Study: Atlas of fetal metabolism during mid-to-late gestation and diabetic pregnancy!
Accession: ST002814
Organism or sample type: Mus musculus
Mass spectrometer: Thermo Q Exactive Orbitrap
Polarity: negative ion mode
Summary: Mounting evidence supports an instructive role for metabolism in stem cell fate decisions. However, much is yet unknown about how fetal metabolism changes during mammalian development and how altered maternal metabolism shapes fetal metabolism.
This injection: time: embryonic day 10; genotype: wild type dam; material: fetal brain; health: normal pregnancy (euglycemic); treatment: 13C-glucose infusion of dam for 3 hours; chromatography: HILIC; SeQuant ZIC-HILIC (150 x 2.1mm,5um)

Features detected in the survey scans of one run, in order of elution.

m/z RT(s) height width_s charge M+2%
136.8617 429 5.3e4 54 - -
302.1002 429 3.2e4 19 - -
139.0058 429 2.1e4 28 - -
181.9648 432 2.2e5 16 - -
201.8010 432 1.8e5 12 - -
182.9350 432 1.0e5 34 - -
187.0601 432 9.6e4 28 - -
182.9879 432 9.5e4 31 - -
226.0476 432 8.3e4 19 - -
214.9958 432 7.9e4 37 - -
282.0509 432 6.5e4 12 - -
299.1006 432 6.4e4 19 - -
386.1455 432 5.4e4 12 - -
155.0084 432 3.7e4 12 - -
185.0260 432 3.2e4 28 - -
185.0443 432 2.7e4 31 - -
281.2479 432 2.3e4 25 - -
95.0036 432 2.3e4 106 - -
297.9719 435 2.7e5 44 - -
335.0944 435 1.6e5 44 - -
506.1233 435 1.4e5 12 - -
142.9972 435 1.4e5 34 - -
364.0912 435 1.3e5 22 - -
99.0073 435 1.2e5 69 - -
387.1641 435 1.2e5 12 - -
232.0818 435 7.9e4 25 - -
511.1594 435 7.4e4 12 - -
404.1123 435 4.8e4 22 - -
255.8216 435 4.7e4 22 - -
168.0419 435 4.6e4 15 - -
88.0294 435 4.4e4 15 - -
88.0605 435 4.3e4 15 - -
227.0315 435 3.5e4 18 - -
117.0543 435 3.1e4 237 - -
318.1542 435 2.9e4 12 - -
310.0902 438 1.6e5 25 - -
210.9819 438 1.4e5 53 - -
182.8966 438 1.1e5 40 - -
636.1740 438 7.1e4 12 - -
88.0478 438 6.1e4 19 - -
88.0171 438 5.9e4 15 - -
886.2035 438 4.7e4 12 - -
329.1234 438 4.1e4 53 - -
131.0581 438 3.5e4 25 - -
652.1004 438 3.2e4 15 - -
440.0365 438 2.5e4 12 - -
113.0593 438 2.0e4 22 - -
124.0119 441 2.5e5 31 1 23
505.1050 441 2.4e5 22 1 17
630.1194 441 1.9e5 22 - -
755.1341 441 1.4e5 18 - -
250.0197 441 7.7e4 19 - -
182.9704 441 7.5e4 78 - -
248.9762 441 6.4e4 15 - -
125.9640 441 4.8e4 22 - -
126.0387 441 4.1e4 22 - -
632.1154 441 3.9e4 18 - -
149.0231 441 3.0e4 15 - -
94.9692 441 2.8e4 38 - -
241.2165 441 2.6e4 50 - -
874.0933 444 1.9e5 22 1 28
163.9985 444 1.9e5 28 - -
374.0357 444 1.2e5 25 - -
880.1490 444 1.1e5 18 - -
182.9541 444 8.2e4 25 - -
175.0599 444 7.7e4 59 - -
999.1084 444 6.5e4 16 - -
113.0229 444 6.1e4 44 - -
125.9856 444 5.4e4 22 - -
197.9744 444 4.9e4 18 - -
167.9960 444 4.4e4 25 - -
106.9794 444 4.2e4 18 - -
242.9904 444 3.7e4 15 - -
212.9976 444 3.4e4 16 - -
130.0766 444 3.4e4 12 - -
432.1282 444 3.3e4 37 - -
757.1305 444 3.1e4 13 - -
128.0062 444 2.9e4 16 - -
94.9893 444 2.7e4 34 - -
182.9779 444 2.6e4 25 - -
163.9861 444 2.5e4 18 - -
181.0373 444 2.4e4 13 - -
237.1333 444 2.0e4 31 - -
749.0794 447 2.6e5 25 1 32
145.0791 447 1.1e5 16 - -
254.0147 447 1.1e5 37 - -
249.0639 447 7.2e4 18 - -
309.1085 447 6.2e4 22 - -
315.0495 447 5.5e4 25 - -
73.5674 447 5.3e4 16 - -
112.9596 447 5.0e4 579 - -
207.9888 447 4.3e4 31 - -
254.0334 447 3.5e4 28 - -
184.9874 447 3.4e4 47 - -
298.0225 451 2.2e5 19 - -
124.0134 451 1.7e5 25 - -
471.0691 451 1.3e5 22 1 -
175.0488 451 1.1e5 28 - -
209.0081 451 1.0e5 25 - -
123.9008 451 1.0e5 59 - -
145.0543 451 9.4e4 16 - -
190.0347 451 8.7e4 43 - -
365.1345 451 7.6e4 22 - -
349.0652 451 6.4e4 19 - -
771.0609 451 6.3e4 25 - -
202.0712 451 5.9e4 25 - -
112.9865 451 4.5e4 41 - -
110.0069 451 3.5e4 19 - -
325.1245 451 3.3e4 16 - -
363.0732 451 3.2e4 13 - -
896.0733 451 3.2e4 22 - -
145.0364 451 3.0e4 13 - -
238.0196 451 1.8e4 19 - -
787.1150 454 2.3e5 22 1 15
540.0525 454 2.2e5 19 1 -
320.0648 454 1.4e5 38 - -
337.0881 454 1.2e5 22 - -
667.1173 454 1.0e5 19 1 -
173.0442 454 1.0e5 46 - -
146.0577 454 9.6e4 22 - -
124.0277 454 8.7e4 16 - -
73.5679 454 8.4e4 13 - -
182.9545 454 7.9e4 56 - -
121.0394 454 7.8e4 25 - -
299.0313 454 7.5e4 22 - -
96.9759 454 7.3e4 65 - -
361.0915 454 5.4e4 34 - -
278.9978 454 5.1e4 25 - -
253.0015 454 4.5e4 25 - -
411.9826 454 3.7e4 25 - -
351.0718 454 3.5e4 16 - -
125.8988 454 3.4e4 25 - -
334.0442 454 3.0e4 19 - -
270.0285 454 2.5e4 25 - -
341.0504 457 2.5e5 19 1 -
113.0342 457 2.5e5 22 - -
351.0561 457 2.1e5 19 - -
174.9616 457 1.4e5 22 - -
521.0323 457 1.3e5 28 - -
379.0679 457 1.2e5 19 - -
191.0550 457 1.2e5 37 - -
174.9969 457 1.1e5 28 - -
145.0405 457 1.1e5 19 - -
387.0772 457 1.0e5 25 - -
357.0455 457 8.9e4 19 1 91
912.1299 457 7.8e4 19 - -
319.0774 457 6.7e4 22 - -
646.0465 457 5.6e4 28 - -
396.0175 457 5.6e4 34 - -
396.0051 457 5.1e4 28 - -
382.5495 457 5.1e4 16 - -
305.0621 457 4.8e4 16 - -
256.0602 457 4.7e4 19 - -
350.0482 457 4.2e4 19 - -
176.0202 457 4.1e4 22 - -
401.9453 457 3.7e4 34 - -
173.9545 457 3.5e4 22 - -
145.0840 457 3.3e4 16 - -
242.0969 457 3.3e4 16 - -
241.0112 457 3.3e4 41 - -
585.1229 457 3.3e4 28 - -
276.1094 457 3.1e4 22 - -
188.1029 457 2.7e4 13 - -
413.1554 457 2.6e4 16 - -
266.0876 457 2.5e4 16 - -
349.0413 457 2.5e4 16 - -
549.0601 457 2.3e4 13 - -
94.9546 457 2.1e4 97 - -
367.0509 460 2.5e5 25 1 -
279.0762 460 2.0e5 37 - -
221.0761 460 1.8e5 22 1 -
471.1037 460 1.3e5 19 - -
292.0580 460 1.2e5 22 - -
114.0183 460 1.2e5 25 - -
175.0841 460 9.6e4 25 - -
174.9993 460 9.3e4 25 - -
323.0723 460 8.1e4 16 - -
383.0456 460 8.0e4 28 - -
164.9962 460 6.9e4 19 - -
286.9772 460 6.6e4 22 - -
165.0738 460 6.6e4 25 - -
385.0616 460 6.5e4 25 - -
321.1295 460 6.1e4 22 - -
236.0767 460 6.0e4 25 - -
356.9754 460 5.1e4 19 - -
272.9993 460 4.9e4 37 - -
418.0000 460 4.4e4 13 - -
174.0764 460 3.7e4 25 - -
131.0287 460 3.5e4 16 - -
365.0352 460 3.5e4 22 - -
195.0592 460 3.4e4 16 - -
95.0236 460 3.2e4 22 - -
399.0941 460 2.5e4 19 - -
277.1145 460 2.4e4 13 - -
137.0263 460 1.9e4 19 - -
444.1711 463 1.4e5 22 - -
377.0010 463 1.2e5 19 - -
264.1083 463 1.1e5 22 - -
182.9373 463 9.7e4 25 - -
341.1079 463 9.6e4 19 - -
